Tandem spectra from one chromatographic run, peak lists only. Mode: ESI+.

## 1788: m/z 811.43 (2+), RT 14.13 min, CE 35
666.16|213,
667.04|96,
679.80|464,
680.75|702,
722.42|196,
723.16|73,
727.49|97,
736.36|925,
737.08|1000,
738.05|80,
788.06|195,
788.78|54,
793.22|139,
794.09|72,
994.58|57,
1065.57|123,
1066.65|62,
1164.58|336,
1165.56|210,
1166.54|79,
1221.61|131,
1222.68|82

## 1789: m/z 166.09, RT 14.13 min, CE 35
120.05|1000,
121.11|86,
149.08|49

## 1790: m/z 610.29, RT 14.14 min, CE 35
192.16|27,
195.15|187,
196.07|27,
236.30|70,
365.26|159,
366.26|61,
368.33|100,
369.32|33,
395.33|43,
397.19|1000,
398.28|306,
399.29|35,
404.24|25,
434.23|30,
436.18|133,
437.18|24,
448.24|974,
449.23|275,
450.32|41,
577.37|223,
578.36|99,
592.36|43

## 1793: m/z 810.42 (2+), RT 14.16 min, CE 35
665.84|91,
666.72|147,
680.07|627,
681.04|75,
722.69|191,
723.62|33,
727.73|30,
736.65|1000,
737.56|208,
787.83|103,
788.62|113,
792.80|33,
793.64|77,
994.43|42,
1065.55|86,
1066.53|41,
1067.61|27,
1164.57|170,
1165.64|147,
1166.65|46,
1221.63|87,
1222.69|77

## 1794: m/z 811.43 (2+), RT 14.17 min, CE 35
538.29|29,
665.84|93,
666.61|80,
680.10|521,
681.13|121,
722.69|164,
727.95|65,
736.65|1000,
737.59|200,
788.14|125,
788.86|37,
793.66|77,
994.54|47,
1065.48|93,
1066.56|50,
1164.59|158,
1165.62|112,
1166.73|33,
1221.58|59,
1222.58|53,
1223.63|30,
1358.79|25

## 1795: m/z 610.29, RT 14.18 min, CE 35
174.24|26,
195.18|126,
224.16|32,
236.17|79,
365.32|133,
368.20|109,
395.41|34,
396.58|87,
397.28|983,
398.26|216,
399.23|25,
434.36|27,
436.20|126,
437.28|33,
448.27|1000,
449.33|177,
450.45|41,
577.32|267,
578.34|66,
579.37|21,
591.46|25,
592.40|23

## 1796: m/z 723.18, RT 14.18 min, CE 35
311.32|131,
339.25|241,
351.12|91,
353.11|1000,
361.38|171,
485.22|142,
513.27|864,
514.10|240,
531.12|495,
539.23|137,
548.96|94,
589.19|197,
609.35|160,
621.56|163,
635.31|337,
677.36|427,
686.88|130,
698.22|286,
698.84|229,
704.90|389,
706.12|618,
706.87|223

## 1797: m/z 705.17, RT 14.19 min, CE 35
216.32|87,
307.27|72,
319.28|71,
339.07|447,
339.97|70,
353.22|200,
356.76|65,
363.42|71,
512.18|367,
513.09|897,
576.16|178,
618.20|143,
622.05|96,
623.28|235,
635.76|130,
655.23|196,
667.17|106,
677.99|123,
683.76|333,
686.14|99,
687.22|1000,
695.43|265

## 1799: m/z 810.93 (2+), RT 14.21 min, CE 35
308.29|50,
666.08|296,
666.94|74,
680.13|950,
681.04|182,
722.39|146,
723.10|224,
727.72|129,
736.35|1000,
737.08|847,
737.98|84,
788.19|282,
789.22|53,
793.15|125,
794.04|67,
994.58|69,
1065.49|119,
1164.60|357,
1165.53|146,
1166.57|70,
1221.64|152,
1222.62|93

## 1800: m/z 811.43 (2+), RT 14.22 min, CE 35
439.15|28,
666.12|166,
666.98|55,
680.09|578,
681.08|140,
722.62|175,
723.57|33,
727.75|61,
736.65|1000,
737.60|182,
787.93|107,
788.54|96,
789.56|25,
793.59|63,
994.52|46,
1065.48|71,
1066.55|57,
1164.51|188,
1165.63|128,
1166.63|46,
1221.56|72,
1222.51|52

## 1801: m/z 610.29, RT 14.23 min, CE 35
195.09|181,
236.29|66,
348.18|29,
365.32|119,
366.27|54,
368.13|81,
369.19|25,
381.27|26,
395.39|28,
396.36|63,
397.33|854,
398.32|235,
399.31|32,
436.17|160,
448.26|1000,
449.32|210,
450.34|29,
576.84|25,
577.44|184,
578.33|78,
591.41|27,
592.27|36

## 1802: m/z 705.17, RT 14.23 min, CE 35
267.46|88,
293.10|366,
295.17|158,
321.36|144,
333.13|344,
335.17|167,
339.16|839,
350.41|128,
353.11|348,
363.17|302,
473.48|120,
485.33|209,
513.02|1000,
514.43|237,
523.09|109,
592.23|212,
606.72|161,
608.47|220,
662.66|190,
685.46|132,
687.44|138,
690.34|190

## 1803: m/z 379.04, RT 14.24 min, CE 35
309.99|1000,
311.05|122,
312.04|246

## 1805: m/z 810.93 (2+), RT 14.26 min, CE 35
308.18|61,
666.11|320,
667.14|85,
680.09|948,
681.05|211,
722.39|156,
723.17|136,
728.17|91,
736.39|1000,
737.10|993,
738.06|82,
788.18|287,
789.14|78,
793.65|136,
994.45|74,
1065.42|154,
1066.68|78,
1164.61|284,
1165.60|214,
1166.65|66,
1221.61|156,
1222.65|99

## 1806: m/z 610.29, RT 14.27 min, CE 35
174.21|31,
195.13|128,
224.24|26,
236.22|72,
365.22|121,
366.33|40,
368.33|92,
369.26|34,
395.44|33,
396.34|64,
397.31|996,
398.32|235,
434.20|32,
436.32|117,
437.26|25,
448.24|1000,
449.27|293,
450.25|41,
577.34|250,
578.34|49,
579.34|34,
592.36|55

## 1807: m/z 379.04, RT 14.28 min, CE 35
310.02|1000,
311.00|127,
312.07|257

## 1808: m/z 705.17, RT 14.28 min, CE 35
221.14|88,
249.05|128,
301.22|65,
321.31|113,
339.09|909,
339.87|68,
353.11|113,
492.76|96,
513.01|1000,
515.22|95,
525.03|244,
572.50|121,
574.87|76,
592.71|105,
596.75|130,
600.35|65,
616.31|152,
640.94|71,
662.48|111,
669.44|110,
672.19|233,
684.93|75

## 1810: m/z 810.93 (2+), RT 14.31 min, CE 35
308.15|29,
665.85|110,
666.52|52,
680.07|579,
680.91|88,
681.63|32,
722.66|212,
723.65|30,
727.66|50,
736.66|1000,
737.58|224,
788.14|164,
789.08|48,
793.51|41,
994.48|40,
1065.46|66,
1066.57|56,
1164.58|187,
1165.62|113,
1166.66|32,
1221.56|72,
1222.74|53

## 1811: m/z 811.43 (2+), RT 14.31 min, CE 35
665.90|126,
666.68|68,
680.11|570,
681.08|120,
722.51|178,
723.47|51,
728.02|69,
736.64|1000,
737.57|147,
787.81|98,
788.65|156,
793.27|89,
794.12|30,
994.48|35,
995.48|31,
1065.53|86,
1066.56|43,
1164.59|209,
1165.64|116,
1166.73|42,
1221.56|75,
1222.54|66

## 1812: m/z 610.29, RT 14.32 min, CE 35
192.21|26,
195.15|145,
224.18|25,
236.21|55,
365.34|141,
366.36|42,
368.26|104,
395.24|28,
397.25|1000,
398.33|246,
399.31|25,
413.34|27,
434.26|35,
436.29|125,
437.19|40,
448.30|934,
449.31|256,
450.34|48,
577.38|226,
578.32|73,
592.32|46,
593.27|25

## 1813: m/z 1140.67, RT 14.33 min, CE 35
663.56|21,
879.87|21,
1010.54|100,
1011.64|23,
1054.76|44,
1081.65|1000,
1082.69|570,
1083.63|214,
1084.77|35,
1112.77|22,
1121.65|404,
1122.72|255,
1123.59|93,
1124.72|23

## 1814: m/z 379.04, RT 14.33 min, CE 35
310.05|1000,
311.13|157,
312.09|288

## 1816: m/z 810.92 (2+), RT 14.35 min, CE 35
308.38|54,
666.04|275,
680.13|937,
681.12|220,
722.61|237,
723.69|84,
727.67|81,
728.43|59,
736.36|928,
737.12|1000,
737.99|72,
788.15|256,
788.91|81,
793.52|188,
994.54|68,
1065.56|129,
1066.53|75,
1164.64|296,
1165.60|208,
1166.68|55,
1221.61|138,
1222.44|72

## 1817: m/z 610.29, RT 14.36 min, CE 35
174.23|23,
195.18|153,
224.16|24,
236.23|92,
348.42|25,
365.22|141,
366.30|51,
368.34|116,
395.32|31,
396.42|77,
397.28|1000,
398.34|201,
399.32|30,
434.32|24,
436.20|150,
437.27|27,
448.23|982,
449.26|257,
450.34|47,
577.26|229,
578.30|85,
592.27|32

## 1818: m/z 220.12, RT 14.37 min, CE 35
72.04|30,
90.04|396,
116.07|54,
174.09|44,
184.12|279,
185.18|27,
202.11|1000,
203.15|87

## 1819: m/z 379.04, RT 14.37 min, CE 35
310.02|1000,
311.07|125,
312.10|297

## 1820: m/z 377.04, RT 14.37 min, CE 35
308.07|1000,
309.04|149,
310.05|921

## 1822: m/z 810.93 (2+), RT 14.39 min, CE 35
666.05|201,
680.13|614,
681.05|108,
722.44|144,
723.21|62,
724.25|31,
728.18|84,
736.60|1000,
737.57|211,
787.95|82,
788.61|100,
793.32|85,
794.21|56,
994.50|59,
995.58|29,
1065.55|66,
1066.65|59,
1164.59|190,
1165.53|119,
1166.61|61,
1221.70|88,
1222.62|69

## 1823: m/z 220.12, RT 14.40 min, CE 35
72.09|28,
90.09|441,
116.09|64,
174.22|47,
184.10|343,
185.19|34,
202.14|1000,
203.19|100

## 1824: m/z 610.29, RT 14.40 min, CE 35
192.21|27,
195.19|134,
224.14|29,
236.26|85,
365.25|107,
366.30|49,
368.22|100,
395.22|35,
396.33|46,
397.33|1000,
398.33|271,
399.33|34,
434.36|40,
436.20|150,
437.25|30,
448.28|989,
449.28|258,
450.36|34,
577.37|258,
578.39|85,
591.25|37,
592.31|40

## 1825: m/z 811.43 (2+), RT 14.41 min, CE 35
665.88|80,
666.71|92,
679.79|297,
680.55|311,
681.39|50,
722.31|89,
723.05|106,
727.71|56,
728.59|30,
736.65|1000,
737.62|219,
788.14|170,
793.13|56,
794.05|42,
994.44|29,
1065.53|80,
1066.57|55,
1164.56|176,
1165.64|98,
1166.67|39,
1221.63|90,
1222.70|45

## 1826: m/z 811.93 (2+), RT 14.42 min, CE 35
626.34|32,
666.10|144,
666.94|51,
680.06|565,
681.05|139,
682.26|29,
722.63|183,
727.82|43,
736.64|1000,
737.59|237,
788.18|157,
789.07|62,
792.72|34,
793.42|37,
994.51|43,
1065.57|89,
1066.61|52,
1164.54|185,
1165.61|103,
1166.62|35,
1221.54|64,
1222.65|52

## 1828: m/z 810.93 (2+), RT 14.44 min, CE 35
308.26|30,
439.15|28,
665.90|140,
666.58|99,
680.13|661,
681.07|112,
722.65|165,
727.78|68,
736.65|1000,
737.55|171,
787.90|71,
788.64|85,
793.28|56,
794.23|37,
994.41|32,
1065.54|87,
1066.58|61,
1164.51|204,
1165.56|125,
1166.68|44,
1221.58|83,
1222.52|44

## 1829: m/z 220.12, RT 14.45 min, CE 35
72.04|36,
90.02|402,
116.03|54,
174.16|44,
184.14|307,
185.15|38,
202.10|1000,
203.13|97

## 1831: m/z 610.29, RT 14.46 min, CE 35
192.17|30,
195.10|141,
224.17|24,
236.13|68,
336.25|25,
365.19|154,
366.25|51,
368.39|88,
369.36|26,
397.19|1000,
398.25|252,
399.38|29,
434.30|31,
436.12|141,
437.17|27,
448.28|994,
449.25|231,
450.35|37,
577.27|247,
578.28|81,
591.26|29,
592.34|35

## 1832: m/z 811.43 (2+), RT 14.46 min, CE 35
308.23|25,
666.06|164,
680.08|534,
681.10|110,
722.62|215,
723.76|34,
727.89|85,
736.64|1000,
737.56|228,
787.90|71,
788.64|125,
793.19|87,
794.21|39,
994.50|44,
995.52|27,
1065.46|80,
1066.54|35,
1164.59|193,
1165.60|93,
1166.64|37,
1221.53|67,
1222.57|53

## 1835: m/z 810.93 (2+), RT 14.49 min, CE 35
308.30|30,
666.11|153,
679.79|339,
680.54|381,
681.43|59,
722.35|85,
723.14|133,
727.69|45,
736.62|1000,
737.48|146,
738.18|35,
788.14|145,
789.03|54,
793.40|95,
994.49|43,
1065.55|76,
1066.48|45,
1164.51|202,
1165.56|95,
1166.60|37,
1221.53|74,
1222.61|58

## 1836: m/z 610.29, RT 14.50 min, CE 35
174.11|35,
195.10|175,
224.35|25,
236.16|86,
365.23|136,
366.28|64,
368.28|103,
395.20|26,
396.32|64,
397.30|1000,
398.33|231,
399.35|33,
434.36|34,
436.19|132,
437.26|30,
448.24|947,
449.24|254,
450.33|46,
577.26|250,
578.35|84,
591.29|37,
592.38|49

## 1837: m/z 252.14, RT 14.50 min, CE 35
89.05|137,
114.05|59,
115.14|35,
138.18|28,
163.07|95,
192.14|69,
234.18|1000,
235.19|142

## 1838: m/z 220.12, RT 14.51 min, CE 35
72.09|30,
90.10|398,
116.05|51,
166.15|30,
174.17|61,
175.15|31,
184.10|246,
185.18|27,
191.10|106,
192.06|47,
201.12|40,
202.14|1000,
203.13|121

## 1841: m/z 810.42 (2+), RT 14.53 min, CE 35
666.12|191,
667.00|51,
680.10|687,
681.04|159,
722.59|144,
723.38|39,
727.61|49,
736.63|1000,
737.54|178,
788.14|157,
789.09|40,
793.14|80,
794.17|25,
994.49|30,
1065.48|98,
1066.69|52,
1164.61|191,
1165.58|156,
1166.68|40,
1221.55|82,
1222.62|70,
1223.64|30

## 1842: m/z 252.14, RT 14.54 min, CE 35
89.16|126,
114.07|56,
115.17|29,
163.03|83,
192.16|69,
234.14|1000,
235.18|148

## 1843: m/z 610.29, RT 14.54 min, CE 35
174.20|25,
195.13|165,
224.25|24,
236.21|90,
365.31|119,
366.30|55,
368.32|89,
369.36|36,
395.28|27,
396.56|87,
397.31|976,
398.29|255,
399.40|29,
434.44|42,
436.20|125,
437.30|25,
448.28|1000,
449.29|234,
450.33|27,
577.28|232,
578.39|94,
592.29|39

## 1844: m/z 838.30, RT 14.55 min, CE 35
302.94|141,
304.31|86,
321.34|380,
322.18|80,
339.13|382,
340.11|234,
461.17|77,
496.45|103,
497.45|89,
514.25|1000,
515.08|215,
627.43|176,
631.38|133,
644.25|111,
663.11|108,
663.74|241,
677.47|83,
747.66|109,
784.40|103,
802.44|75,
819.77|456,
820.53|145

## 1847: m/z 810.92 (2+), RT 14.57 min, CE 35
665.85|190,
666.46|109,
671.34|60,
680.10|966,
681.25|213,
722.66|262,
727.58|69,
728.45|60,
736.40|878,
737.07|1000,
738.15|73,
788.14|222,
788.96|85,
793.67|152,
994.45|87,
1065.54|143,
1066.65|75,
1164.57|320,
1165.62|193,
1166.59|66,
1221.55|129,
1222.59|100

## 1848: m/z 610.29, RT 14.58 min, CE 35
174.04|27,
195.20|150,
236.20|64,
337.32|20,
365.25|147,
366.30|38,
368.23|86,
395.50|39,
397.20|1000,
398.26|246,
399.34|36,
434.35|39,
436.16|123,
437.26|33,
448.28|829,
449.29|220,
450.27|50,
577.36|193,
578.37|77,
579.34|28,
591.41|32

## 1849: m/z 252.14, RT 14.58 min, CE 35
89.09|133,
114.19|58,
115.13|38,
163.10|80,
192.17|80,
234.12|1000,
235.14|141

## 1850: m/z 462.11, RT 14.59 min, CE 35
163.13|65,
164.11|24,
165.19|37,
190.31|29,
228.05|344,
229.15|22,
270.06|329,
271.05|56,
288.21|120,
397.03|28,
416.11|119,
417.19|29,
426.26|68,
427.21|30,
444.16|1000,
445.19|243

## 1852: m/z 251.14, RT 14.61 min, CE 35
89.03|120,
114.06|52,
115.17|38,
163.08|73,
192.17|66,
234.15|1000,
235.23|155

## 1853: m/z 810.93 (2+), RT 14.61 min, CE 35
456.11|22,
666.18|223,
680.06|497,
681.04|130,
722.50|112,
723.26|61,
727.69|71,
728.56|28,
736.65|1000,
737.60|216,
787.97|99,
788.66|134,
793.55|132,
994.48|58,
1065.54|88,
1066.56|33,
1067.70|26,
1164.63|197,
1165.63|139,
1166.59|32,
1221.60|89,
1222.66|80

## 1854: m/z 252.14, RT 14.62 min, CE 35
89.13|128,
114.06|55,
115.14|37,
163.10|85,
192.13|69,
234.21|1000,
235.21|135

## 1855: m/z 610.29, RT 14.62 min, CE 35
174.07|30,
195.21|164,
236.28|64,
348.27|23,
365.20|137,
366.22|52,
368.25|104,
369.35|21,
395.38|25,
396.62|105,
397.29|896,
398.29|254,
399.35|30,
434.32|31,
436.11|128,
437.22|30,
448.25|1000,
449.23|236,
450.27|43,
577.27|225,
578.33|112,
592.39|45

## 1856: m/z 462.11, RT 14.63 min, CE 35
163.13|85,
164.10|25,
165.21|39,
190.11|32,
228.08|366,
229.08|35,
270.02|349,
271.04|39,
288.14|111,
289.07|21,
416.26|83,
417.33|34,
426.16|81,
444.16|1000,
445.19|185

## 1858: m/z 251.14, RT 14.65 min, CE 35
72.09|21,
89.12|132,
114.07|49,
115.13|33,
163.14|77,
192.13|55,
234.20|1000,
235.19|129

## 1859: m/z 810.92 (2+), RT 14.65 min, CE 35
665.84|86,
666.59|95,
680.10|629,
680.92|143,
681.53|44,
722.34|77,
723.09|113,
727.76|51,
728.60|36,
736.60|1000,
737.57|230,
788.11|149,
793.31|105,
794.13|42,
994.47|49,
1065.60|105,
1066.66|36,
1164.57|171,
1165.56|123,
1166.64|46,
1221.56|91,
1222.67|47

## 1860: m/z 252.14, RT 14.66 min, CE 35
89.05|130,
114.18|43,
115.05|33,
163.07|78,
192.22|69,
234.19|1000,
235.20|149

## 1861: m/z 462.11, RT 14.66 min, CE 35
163.08|79,
164.10|28,
165.11|24,
228.08|372,
229.17|38,
270.02|319,
271.02|73,
288.18|124,
397.25|31,
416.22|91,
417.29|25,
426.16|76,
444.14|1000,
445.20|172

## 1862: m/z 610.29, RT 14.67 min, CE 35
174.19|23,
195.08|137,
236.19|94,
348.19|24,
365.24|132,
366.28|51,
368.26|107,
381.26|24,
397.22|1000,
398.29|221,
399.27|31,
413.24|30,
434.10|22,
436.18|134,
437.33|28,
448.26|954,
449.33|187,
450.40|45,
577.28|220,
578.36|65,
591.13|30,
592.39|27

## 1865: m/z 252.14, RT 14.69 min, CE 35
89.12|129,
114.05|71,
115.15|27,
163.12|83,
192.17|91,
234.18|1000,
235.17|123

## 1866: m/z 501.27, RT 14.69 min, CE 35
163.17|24,
234.26|88,
251.20|1000,
252.19|25

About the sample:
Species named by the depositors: Solanum melongena
MS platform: LTQ-FT (Thermo Fisher Scientific)
This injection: cultivar: Senryounigou; tissue: fruit; organism: Solanum melongena
Study: Comparison of metabolites among eggplant fruit tissues
